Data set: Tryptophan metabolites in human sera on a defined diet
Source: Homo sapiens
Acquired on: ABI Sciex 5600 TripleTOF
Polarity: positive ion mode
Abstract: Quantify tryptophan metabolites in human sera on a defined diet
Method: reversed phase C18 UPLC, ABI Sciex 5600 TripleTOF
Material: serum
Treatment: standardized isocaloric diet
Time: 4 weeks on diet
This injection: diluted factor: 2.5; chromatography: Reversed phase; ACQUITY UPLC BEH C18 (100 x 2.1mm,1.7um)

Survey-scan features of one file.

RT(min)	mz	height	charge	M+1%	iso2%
0.46	381.325	8.5e1	-	-	-
0.46	369.364	7.2e1	-	-	-
0.46	246.889	6.4e1	-	-	-
0.46	158.018	5.9e1	-	-	-
0.46	145.148	4.8e1	-	-	-
0.46	99.957	3.6e1	-	-	-
0.50	155.099	1.1e2	-	-	-
0.50	117.969	7.4e1	-	-	-
0.50	155.986	7.2e1	-	-	-
0.50	128.120	7.1e1	-	-	-
0.50	143.095	6.1e1	-	-	-
0.50	195.970	6.1e1	-	-	-
0.50	179.125	5.9e1	-	-	-
0.50	153.108	5.4e1	-	-	-
0.50	182.084	4.6e1	-	-	-
0.50	133.942	3.9e1	-	-	-
0.50	142.100	3.7e1	-	-	-
0.54	137.077	7.3e1	-	-	-
0.54	98.068	6.0e1	-	-	-
0.54	84.004	5.8e1	-	-	-
0.54	191.127	4.0e1	-	-	-
0.58	151.936	9.0e1	-	-	-
0.58	212.906	8.5e1	-	-	-
0.58	167.052	8.2e1	-	-	-
0.58	221.178	6.9e1	-	-	-
0.58	121.076	6.4e1	-	-	-
0.58	100.940	6.4e1	-	-	-
0.58	172.114	6.3e1	-	-	-
0.58	147.965	5.6e1	-	-	-
0.62	84.966	7.5e2	-	-	-
0.62	145.049	5.4e2	-	-	-
0.62	67.026	3.7e2	-	-	-
0.62	56.968	3.7e2	-	-	-
0.62	61.012	2.2e2	-	-	-
0.62	183.127	8.7e1	-	-	-
0.62	247.920	7.5e1	-	-	-
0.62	125.998	6.9e1	-	-	-
0.62	175.058	6.6e1	-	-	-
0.62	132.981	5.2e1	-	-	-
0.62	83.056	4.0e1	-	-	-
